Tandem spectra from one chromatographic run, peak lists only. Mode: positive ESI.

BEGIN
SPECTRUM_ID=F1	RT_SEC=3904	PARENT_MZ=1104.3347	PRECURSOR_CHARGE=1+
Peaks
163.0607  5,
223.0643  8,
237.0791  100,
238.0797  37,
239.0758  38,
240.0789  5,
311.0974  4,
312.1005  3
END

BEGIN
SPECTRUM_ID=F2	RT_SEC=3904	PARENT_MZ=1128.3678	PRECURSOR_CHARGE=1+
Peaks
237.0821  9,
529.5603  4,
829.3074  4,
1050.3774  6,
1051.3977  100,
1068.0775  8,
1083.7043  72,
1084.9294  7,
1110.1921  6
END

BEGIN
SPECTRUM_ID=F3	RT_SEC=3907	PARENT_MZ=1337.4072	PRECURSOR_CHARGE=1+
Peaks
281.2261  5,
282.2237  22,
282.9472  11,
295.0859  22,
298.0294  15,
324.9727  21,
326.9589  74,
341.0593  79,
343.1950  51,
355.1673  45,
356.1078  19,
356.9777  64,
370.2306  18,
371.2742  35,
372.2030  13,
429.0912  100,
430.1563  83,
431.0991  64,
445.2630  17,
503.1711  69,
504.2499  41,
505.1218  12,
577.1588  41,
759.6525  9,
797.1008  11,
947.3352  14,
1091.8732  13,
1177.3752  42,
1244.9707  24,
1261.3933  51,
1274.6117  17,
1275.4908  79,
1276.1000  12
END

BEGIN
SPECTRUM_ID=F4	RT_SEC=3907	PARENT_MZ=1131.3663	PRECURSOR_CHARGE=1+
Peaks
282.0668  9,
311.2118  5,
321.2757  10,
356.2069  4,
368.2745  10,
426.3907  9,
519.5139  3,
582.6375  6,
663.6771  8,
681.0858  8,
765.7773  15,
800.4587  9,
802.9431  9,
837.6927  5,
903.6329  10,
952.2976  16,
1034.9104  7,
1052.4257  21,
1054.4003  100,
1055.0355  6,
1055.7009  3,
1070.1958  7,
1085.8470  49,
1086.7554  43
END

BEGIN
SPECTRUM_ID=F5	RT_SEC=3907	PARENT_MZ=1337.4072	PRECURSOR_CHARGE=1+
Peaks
281.1057  42,
282.1486  23,
325.0505  36,
328.1078  8,
340.9328  13,
355.1422  100,
371.1150  5,
398.8325  15,
429.2915  50,
430.1274  19,
446.4373  8,
502.5515  35,
503.2754  53,
504.2508  26,
533.2748  12,
551.7059  11,
612.7222  5,
725.7833  26,
727.8942  4,
956.9353  14,
1021.4054  4,
1038.4280  4,
1051.5822  5,
1082.0203  11,
1259.4655  4,
1260.4301  36,
1273.6204  17,
1274.4368  96,
1318.9655  4
END

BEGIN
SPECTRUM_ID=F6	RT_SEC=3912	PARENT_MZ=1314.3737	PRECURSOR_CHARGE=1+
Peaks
342.9487  35,
355.0798  39,
432.1521  29,
449.1522  22,
1170.0750  55,
1191.8225  42,
1254.2196  26,
1255.0790  41,
1264.6793  23,
1265.2905  100
END

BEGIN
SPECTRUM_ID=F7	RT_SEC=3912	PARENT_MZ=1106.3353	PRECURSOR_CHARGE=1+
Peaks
1057.2231  100,
1057.8894  3
END

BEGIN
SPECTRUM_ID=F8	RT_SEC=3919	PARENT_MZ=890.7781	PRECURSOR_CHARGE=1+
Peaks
95.0854  6,
98.0132  3,
99.0776  4,
146.9817  25,
184.0731  100,
272.9641  3,
317.2075  16,
369.8149  3,
478.1716  3,
516.6942  3,
561.5178  3,
609.4526  6,
611.4656  8,
635.4662  12,
644.9597  3,
685.6105  6,
707.5914  21
END

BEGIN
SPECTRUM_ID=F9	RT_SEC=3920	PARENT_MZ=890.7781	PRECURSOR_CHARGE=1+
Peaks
317.1293  11,
547.4985  8,
549.5828  16,
551.5497  6,
563.5402  10,
565.5906  11,
571.5543  11,
575.5309  29,
576.6376  6,
577.5441  23,
589.5247  38,
590.5569  14,
591.5808  36,
592.6380  8,
593.5706  6,
601.7018  7,
603.5552  16,
609.5413  12,
611.5129  8,
617.5217  15,
618.5332  7,
619.5667  9,
635.5829  17,
637.5817  6,
705.7681  8,
707.7488  20,
749.7175  7,
809.8201  9,
827.7155  100,
830.6400  6,
831.5983  86,
832.6364  9,
845.7646  25,
855.7865  31,
872.6863  31,
873.7903  18
END

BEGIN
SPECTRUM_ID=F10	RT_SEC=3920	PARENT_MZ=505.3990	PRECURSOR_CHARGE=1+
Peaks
109.0352  5,
221.0869  9,
223.0569  8,
235.2735  4,
281.0562  60,
282.0423  35,
283.0135  66,
284.1102  6,
301.0443  5,
343.0483  9,
365.4391  4,
375.3854  6,
379.3160  6,
387.3831  6,
393.4192  4,
403.4548  5,
405.3940  8,
407.2656  5,
415.1312  5,
417.1727  36,
433.5121  5,
442.3577  8,
443.4879  5,
445.4185  17,
447.1307  19,
459.7104  10,
460.3897  35,
461.3763  8,
463.3840  5,
469.7442  9,
473.3782  5,
477.5251  9,
487.3755  100,
488.3616  15,
489.1785  8,
496.8513  8
END

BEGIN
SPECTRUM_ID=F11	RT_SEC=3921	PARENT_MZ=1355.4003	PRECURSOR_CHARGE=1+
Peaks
376.3364  28,
448.2542  29,
634.4191  57,
737.1898  76,
831.2155  85,
992.9774  59,
1039.1560  42,
1041.1063  17,
1102.4475  33,
1183.1288  100,
1195.9738  68,
1257.3136  88,
1321.7648  14
END

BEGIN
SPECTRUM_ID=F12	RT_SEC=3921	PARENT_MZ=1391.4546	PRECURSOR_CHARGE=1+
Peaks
664.7556  42,
729.6488  29,
840.0709  29,
926.0205  61,
1111.0106  100,
1206.4028  43,
1220.5104  10,
1251.3439  62,
1304.6469  51,
1332.2539  44,
1376.5400  39
END

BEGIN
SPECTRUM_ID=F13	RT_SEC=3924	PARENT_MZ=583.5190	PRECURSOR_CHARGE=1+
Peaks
177.1927  6,
181.1034  6,
189.0969  8,
197.2083  11,
201.1891  5,
227.0951  5,
243.2840  5,
267.1786  100,
269.2213  8,
279.3121  5,
285.2162  80,
311.2021  6,
327.2585  60,
337.3366  8,
381.1656  6,
404.3299  6,
405.3376  5,
435.3011  6,
447.4522  6,
451.3225  6,
453.4002  6,
495.4670  8,
499.5803  6,
502.5828  8,
509.4318  10,
523.4048  37,
524.3427  8,
525.4517  27,
527.4166  10,
538.5079  7,
539.4718  8,
540.5832  5,
547.7063  10,
565.4476  82,
566.4297  19,
569.1593  10
END

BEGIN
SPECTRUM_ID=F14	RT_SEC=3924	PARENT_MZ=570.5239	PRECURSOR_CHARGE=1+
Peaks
215.1642  5,
216.1891  5,
255.0384  6,
277.1965  5,
281.1823  5,
286.2888  7,
307.3639  6,
338.2783  6,
339.2295  5,
340.4233  6,
341.2821  5,
363.2929  5,
365.3045  5,
371.1914  29,
382.2357  7,
407.3647  5,
429.4309  5,
455.3811  7,
465.4917  5,
479.4050  7,
489.4123  6,
493.4849  6,
496.3152  9,
507.4820  35,
510.4576  22,
512.3818  8,
524.5432  10,
525.5522  28,
528.7034  6,
534.3340  11,
535.5095  9,
552.4976  49,
553.4320  100,
554.4436  5,
561.3624  10,
562.1781  8
END

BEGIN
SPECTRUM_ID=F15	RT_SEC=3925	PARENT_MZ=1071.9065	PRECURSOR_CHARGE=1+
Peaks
237.1351  11,
445.4729  12,
461.8550  8,
487.6938  8,
657.6448  7,
732.7482  9,
753.7275  11,
767.8828  7,
771.9290  10,
787.7140  10,
791.6121  32,
815.7946  10,
824.8220  9,
839.9222  7,
855.9128  6,
909.6707  11,
915.8715  14,
926.1329  11,
967.9458  7,
970.1353  7,
972.0753  7,
982.3636  7,
984.1368  10,
994.1116  10,
998.1556  12,
1009.2759  15,
1011.8411  39,
1012.8170  9,
1026.4907  9,
1028.0367  8,
1036.0902  7,
1040.1097  7,
1053.4150  16,
1054.0836  78,
1055.0270  9,
1071.9152  100
END

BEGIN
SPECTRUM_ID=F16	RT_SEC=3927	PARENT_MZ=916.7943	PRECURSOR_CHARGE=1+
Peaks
317.1792  9,
469.3797  4,
573.5634  8,
575.6229  12,
576.6287  6,
577.5325  9,
589.5631  23,
590.6237  7,
591.5269  16,
599.6537  9,
601.5822  19,
603.5950  10,
613.5787  5,
614.5018  15,
615.5190  29,
616.5342  8,
617.5450  30,
618.6132  7,
619.5560  10,
635.5227  22,
637.5129  13,
659.5156  4,
661.5514  8,
851.5458  11,
853.7500  85,
856.7484  6,
857.6613  13,
858.6854  4,
860.5929  5,
863.6868  5,
871.0183  15,
871.8020  100,
881.6396  25,
898.0243  5,
898.8472  42,
899.8522  26
END

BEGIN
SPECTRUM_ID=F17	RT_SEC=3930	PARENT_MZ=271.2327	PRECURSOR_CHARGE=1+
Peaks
94.1181  23,
95.1227  12,
96.1178  15,
120.1105  22,
121.1139  14,
123.1246  11,
147.1194  11,
148.0850  13,
149.1312  12,
158.0084  14,
159.1115  15,
160.0332  21,
161.0416  20,
162.1758  13,
163.1009  15,
165.2092  12,
172.1668  11,
173.1701  14,
174.1733  20,
175.0744  26,
176.0396  32,
177.1626  38,
178.1080  23,
187.1509  15,
188.1067  18,
189.1303  27,
190.1410  25,
191.0960  28,
200.0912  27,
201.1111  32,
214.1961  52,
215.1414  100,
228.2361  19,
229.1472  39,
243.2437  14,
253.2018  15
END

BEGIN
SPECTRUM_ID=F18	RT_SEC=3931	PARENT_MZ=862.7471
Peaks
547.5870  10,
549.5113  36,
563.5103  48,
565.4764  26,
575.5251  36,
589.4927  100,
590.1679  6,
591.5231  73,
617.5646  38,
677.6481  3,
803.6744  7,
817.6986  5,
844.6686  8,
845.7551  54
END

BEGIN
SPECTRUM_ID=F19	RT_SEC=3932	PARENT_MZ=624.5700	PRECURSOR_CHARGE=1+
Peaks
221.0803  13,
269.2102  22,
295.1209  10,
311.3095  8,
337.3805  9,
338.3943  14,
340.3490  11,
349.3667  4,
365.3032  5,
368.3871  13,
369.1792  11,
403.3969  5,
407.3790  5,
431.0827  6,
455.2498  4,
494.4951  6,
507.3708  5,
512.3495  5,
525.4660  6,
536.1349  10,
543.6553  10,
548.5594  5,
550.5095  8,
551.4734  6,
561.5528  37,
564.5316  9,
565.3496  8,
566.4579  10,
567.5856  8,
568.4219  52,
579.5244  28,
588.3346  6,
589.5905  13,
606.4983  80,
607.5678  100,
608.5440  5
END

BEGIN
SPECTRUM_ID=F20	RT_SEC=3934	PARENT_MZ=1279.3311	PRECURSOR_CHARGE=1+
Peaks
281.0444  33,
282.2308  17,
325.0479  27,
341.1076  45,
341.9546  10,
355.1223  100,
356.0903  26,
357.9695  12,
360.1198  19,
371.2793  26,
372.0764  26,
373.0051  30,
429.1053  52,
431.3252  13,
445.1543  48,
519.0428  10,
520.1982  26,
521.1624  11,
559.6255  12,
592.9906  14,
747.3982  14,
876.6609  11,
891.4683  12,
981.7662  24,
995.8181  10,
1027.8654  13,
1095.8815  17,
1116.1648  13,
1166.0862  24,
1180.0659  11,
1195.5802  14,
1199.9673  12,
1220.1913  41,
1253.9823  14,
1262.3094  20,
1263.2686  50
END

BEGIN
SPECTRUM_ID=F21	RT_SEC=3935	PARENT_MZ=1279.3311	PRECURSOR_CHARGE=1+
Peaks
266.9980  12,
281.2383  16,
282.1259  11,
309.3383  13,
325.0646  12,
341.1309  59,
342.1255  79,
355.0384  100,
371.1357  43,
372.1364  33,
415.2056  11,
429.1417  31,
430.2556  60,
445.1709  83,
446.2062  35,
503.1893  15,
520.3255  18,
544.5186  14,
564.2853  11,
643.2992  13,
671.5610  11,
824.8142  14,
904.1537  11,
959.1438  13,
1058.1409  14,
1072.9556  31,
1097.3400  13,
1178.4119  12,
1196.1449  14,
1205.7930  14,
1219.3345  30,
1220.3722  12,
1221.6476  22,
1222.8214  12,
1249.4363  13,
1261.2808  32
END

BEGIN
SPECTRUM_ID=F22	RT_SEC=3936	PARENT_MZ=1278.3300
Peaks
266.9534  10,
281.0982  9,
325.0000  19,
340.9881  35,
355.0321  100,
359.2007  7,
371.1870  76,
429.1339  51,
445.2679  59,
468.1730  10,
503.0166  20,
519.1057  33,
527.5710  9,
615.5563  10,
654.5300  11,
671.5981  15,
698.8621  7,
826.1355  9,
839.8569  8,
855.6664  9,
992.7792  7,
1004.1061  13,
1026.3730  8,
1070.1807  11,
1074.1306  19,
1122.4590  9,
1204.2515  7,
1215.3878  8,
1218.0295  33,
1219.3561  7,
1220.0496  8,
1221.4852  21,
1229.1787  8,
1233.1417  7,
1260.0389  35,
1261.1437  24
END

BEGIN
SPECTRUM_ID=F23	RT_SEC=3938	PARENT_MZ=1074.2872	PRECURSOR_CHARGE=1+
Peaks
223.0630  8,
237.0790  100,
238.0792  32,
239.0758  36,
240.0755  5,
311.0971  4
END

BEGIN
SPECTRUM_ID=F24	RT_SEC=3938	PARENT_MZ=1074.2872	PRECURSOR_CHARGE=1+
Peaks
237.0278  100,
238.0061  58,
239.0084  50,
240.0556  12,
241.0753  5,
266.9694  5,
281.1042  12,
283.0837  5,
311.0968  15,
312.0927  13,
313.0792  13,
342.9528  5,
355.1083  6,
356.1027  21,
357.0471  9,
358.1050  7,
371.1004  7,
372.0810  5,
373.1357  9,
385.1474  5,
386.2009  5,
387.3365  6,
430.0490  8,
431.0717  11,
433.0449  8,
447.0931  9,
449.3267  5,
461.0486  5,
609.2677  9,
610.2948  6,
684.2784  6,
758.2443  6,
1041.5277  6,
1042.3845  11,
1056.0641  6,
1056.9344  5
END

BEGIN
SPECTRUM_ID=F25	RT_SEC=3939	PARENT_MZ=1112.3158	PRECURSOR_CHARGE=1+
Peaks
366.7504  9,
502.4659  9,
503.1749  20,
530.4668  16,
562.5112  9,
567.1827  11,
616.8269  10,
670.8571  13,
741.0825  9,
757.9258  9,
775.3094  11,
808.0404  11,
824.9213  19,
828.8149  12,
832.9939  8,
875.6539  18,
995.3568  12,
1012.7692  16,
1025.2596  16,
1026.1818  11,
1031.8685  9,
1040.1107  16,
1050.0635  20,
1051.2736  13,
1053.0669  34,
1053.9030  44,
1055.1312  18,
1055.9469  10,
1067.6027  27,
1068.6243  31,
1069.2689  16,
1075.8030  15,
1077.0114  8,
1078.1726  17,
1095.1063  96,
1096.1646  100
END

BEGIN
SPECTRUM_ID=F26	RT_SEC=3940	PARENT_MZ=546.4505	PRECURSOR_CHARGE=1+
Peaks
123.0989  3,
276.0923  4,
305.2785  3,
445.9118  3,
447.3438  100,
483.3549  8,
486.3837  4,
490.4571  6,
501.3346  6,
511.3144  9,
528.4946  28,
529.3920  45,
531.0676  3
END

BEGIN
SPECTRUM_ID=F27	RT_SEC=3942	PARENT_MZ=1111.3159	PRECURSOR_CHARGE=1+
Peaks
441.3948  18,
501.5174  23,
502.3921  14,
518.2994  17,
529.5587  94,
530.5062  46,
600.8018  19,
631.7109  14,
662.4521  14,
697.5807  18,
717.7483  35,
745.6287  14,
756.2156  24,
791.4973  15,
813.5901  20,
824.8702  12,
838.8467  18,
847.7562  21,
849.9504  16,
855.8199  20,
866.5718  15,
936.1378  23,
953.9500  24,
956.0714  14,
967.1396  20,
971.2472  37,
1001.8192  19,
1036.8801  13,
1052.1554  49,
1052.9927  12,
1054.0704  30,
1061.4203  43,
1068.0355  15,
1075.3624  19,
1094.1584  100,
1095.1405  83
END

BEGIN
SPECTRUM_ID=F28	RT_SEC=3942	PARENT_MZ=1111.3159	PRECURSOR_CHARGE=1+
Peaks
361.3069  10,
401.4266  6,
425.5075  7,
487.4712  15,
502.4902  10,
529.4698  48,
583.6292  10,
649.3453  8,
779.7264  7,
809.7797  8,
810.8627  13,
833.8615  6,
837.7606  14,
839.0615  15,
873.9896  10,
904.6277  14,
920.0638  6,
962.0356  7,
970.8947  7,
994.2164  12,
1008.1305  7,
1009.9661  9,
1020.8060  13,
1023.0464  7,
1024.1202  9,
1034.1316  7,
1035.1061  9,
1049.0154  8,
1051.0892  20,
1051.9597  10,
1052.8644  10,
1066.8690  6,
1075.6678  10,
1079.8489  15,
1093.0964  100,
1094.1533  56
END

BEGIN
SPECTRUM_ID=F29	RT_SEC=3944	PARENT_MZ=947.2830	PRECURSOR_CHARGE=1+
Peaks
587.4178  6,
600.6190  11,
601.5385  22,
602.6682  6,
605.5268  8,
617.5216  10,
619.5695  10,
623.6786  7,
641.7199  10,
642.6975  6,
647.6719  7,
663.6963  8,
664.5800  11,
665.6478  10,
667.7186  6,
689.6881  8,
690.6583  14,
691.6056  8,
719.9526  6,
756.9595  6,
784.9105  8,
785.6790  7,
829.8983  5,
835.9006  10,
836.7913  6,
862.7676  8,
866.0745  6,
882.8938  7,
883.8612  100,
887.0631  11,
887.7745  6,
888.7822  8,
889.8420  7,
901.9446  14,
928.9594  62,
929.8448  18
END

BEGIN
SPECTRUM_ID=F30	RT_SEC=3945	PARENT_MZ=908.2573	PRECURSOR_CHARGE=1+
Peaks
149.0448  78,
167.0550  15,
221.0841  83,
222.0844  22,
223.0802  19,
225.0426  62,
226.0425  11,
227.0379  13,
239.0947  41,
241.0909  8,
281.0510  43,
282.0509  15,
283.0484  20,
285.0092  38,
286.0098  17,
287.0065  12,
299.0616  63,
300.0621  22,
301.0587  18,
341.0178  57,
342.0179  25,
343.0161  31,
344.9748  9,
355.0695  100,
356.0708  45,
357.0674  60,
359.0283  91,
360.0286  42,
361.0256  44,
400.9837  12,
402.9826  9,
415.0370  13,
417.0346  11,
429.0884  26,
430.0889  13,
431.0861  22
END

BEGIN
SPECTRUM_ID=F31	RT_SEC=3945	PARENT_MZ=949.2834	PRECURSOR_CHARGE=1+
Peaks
385.1559  22,
402.3297  36,
435.3312  20,
569.0532  18,
580.4521  25,
589.8302  16,
602.6212  19,
615.4856  21,
616.6221  23,
619.5764  54,
627.3119  15,
648.6684  60,
649.5376  16,
650.5985  27,
655.4653  41,
663.7372  14,
664.8165  29,
678.4351  12,
691.6959  23,
713.4557  42,
741.7328  13,
808.0663  27,
809.8086  54,
826.6327  16,
838.8065  23,
864.8237  100,
867.7948  28,
871.5519  53,
885.8373  35,
904.6526  23,
906.3979  38,
907.2749  30,
916.8251  26,
931.0626  28,
931.7529  62,
932.8640  33
END

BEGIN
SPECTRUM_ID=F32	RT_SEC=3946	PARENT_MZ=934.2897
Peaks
303.9702  18,
331.2155  28,
332.2766  12,
429.1550  75,
448.3390  12,
520.6110  15,
576.6741  14,
589.5117  12,
602.6182  13,
606.6328  28,
633.4954  45,
637.5193  13,
641.8600  13,
651.3862  19,
652.5944  65,
741.2107  18,
774.6212  21,
791.8556  14,
801.7109  20,
812.9404  15,
823.8019  18,
865.7712  15,
870.9644  49,
871.7467  42,
872.4618  22,
874.1545  23,
874.7625  25,
875.5074  14,
884.8002  11,
889.1243  60,
890.4354  12,
898.6248  29,
904.7885  18,
905.9064  15,
915.9628  91,
916.8530  100
END

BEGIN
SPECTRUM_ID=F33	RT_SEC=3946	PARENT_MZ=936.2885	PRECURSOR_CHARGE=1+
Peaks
304.0587  7,
305.9064  27,
307.0224  8,
399.2181  7,
431.1439  8,
463.0528  6,
580.6370  13,
599.6555  5,
606.6831  6,
607.5191  7,
616.5557  7,
634.6497  17,
636.7891  9,
650.5325  8,
653.5721  9,
654.6381  8,
655.6139  18,
656.6085  20,
668.0826  8,
679.7175  10,
683.3193  18,
729.4958  6,
770.7174  8,
819.8230  10,
823.6840  8,
825.9407  7,
834.8778  9,
841.6841  6,
873.7343  6,
875.6354  9,
876.7600  8,
893.1410  5,
899.8657  25,
900.8964  17,
917.7126  57,
918.7520  100
END

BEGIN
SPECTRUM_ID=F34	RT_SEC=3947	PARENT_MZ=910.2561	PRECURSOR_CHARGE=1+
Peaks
149.0448  87,
150.0438  16,
151.0416  29,
221.0841  86,
222.0843  33,
223.0807  38,
225.0426  62,
226.0435  19,
227.0393  28,
239.0945  32,
240.0957  15,
241.0915  24,
281.0507  35,
282.0515  21,
283.0489  28,
285.0096  32,
286.0086  15,
287.0066  25,
299.0616  46,
300.0618  31,
301.0587  39,
341.0171  34,
342.0185  33,
343.0154  61,
344.0157  21,
355.0696  67,
356.0703  56,
357.0675  100,
358.0676  35,
359.0303  65,
360.0287  51,
361.0259  88,
362.0250  28,
363.0238  16,
417.0350  19,
431.0865  31
END

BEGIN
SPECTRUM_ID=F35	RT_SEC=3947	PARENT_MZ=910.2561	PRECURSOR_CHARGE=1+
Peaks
267.0085  6,
268.0556  4,
268.9846  5,
281.0594  9,
282.0296  7,
283.0502  10,
341.0461  15,
341.9889  13,
343.0421  24,
344.0330  8,
345.0267  6,
355.0703  33,
356.0981  29,
357.0824  49,
358.0935  18,
359.0866  14,
429.1235  44,
430.1371  48,
431.1153  100,
432.1207  45,
433.0797  37,
504.2613  4,
505.1458  5,
506.1461  3,
507.1441  4,
893.2473  13
END

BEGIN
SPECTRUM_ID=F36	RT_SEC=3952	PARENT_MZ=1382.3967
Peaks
355.3242  16,
559.2767  34,
616.4349  23,
1050.3917  32,
1326.1234  40,
1336.4126  37,
1352.0035  63,
1365.3628  100
END

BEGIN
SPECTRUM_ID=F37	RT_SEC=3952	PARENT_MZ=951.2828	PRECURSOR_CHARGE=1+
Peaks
237.1873  9,
295.2638  11,
346.0950  16,
401.4604  8,
568.4434  21,
575.6407  12,
578.1884  10,
585.5437  27,
593.7096  8,
596.2671  12,
615.5916  9,
623.4741  7,
631.5457  11,
668.7034  14,
678.5538  15,
680.5257  15,
698.3124  11,
722.5160  18,
727.6813  8,
756.7786  11,
778.5986  11,
826.7051  11,
857.8651  16,
866.8508  25,
874.7301  7,
886.7726  9,
887.7998  15,
889.9254  14,
891.7346  41,
894.1309  15,
905.0284  20,
905.8979  16,
909.7523  17,
915.6802  12,
932.8336  20,
933.8729  100
END

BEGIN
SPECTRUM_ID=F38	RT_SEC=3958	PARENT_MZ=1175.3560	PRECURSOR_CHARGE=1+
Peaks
163.0603  6,
223.0631  9,
225.0433  3,
237.0790  100,
238.0797  20,
239.0755  10,
311.0982  5
END

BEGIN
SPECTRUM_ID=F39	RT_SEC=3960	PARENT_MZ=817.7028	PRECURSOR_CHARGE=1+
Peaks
184.0170  100,
185.0054  19,
186.0101  5,
798.7750  9,
799.7396  18
END

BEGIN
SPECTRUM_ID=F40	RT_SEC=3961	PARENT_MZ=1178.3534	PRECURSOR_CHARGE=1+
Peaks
163.0604  5,
223.0633  7,
237.0788  100,
238.0796  34,
239.0756  33,
240.0772  4,
311.0963  3
END

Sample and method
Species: Mus musculus
Instrument: LTQ Orbitrap Velos Pro
Study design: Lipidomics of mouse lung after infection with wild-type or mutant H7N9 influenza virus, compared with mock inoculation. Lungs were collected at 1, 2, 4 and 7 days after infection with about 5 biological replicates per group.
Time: 1 days
Material: lung
Treatment: mock inoculation (PBS)
Method: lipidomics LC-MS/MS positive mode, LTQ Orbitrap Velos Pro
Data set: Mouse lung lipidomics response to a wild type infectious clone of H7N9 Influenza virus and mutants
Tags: omics, lipidomics, H7N9
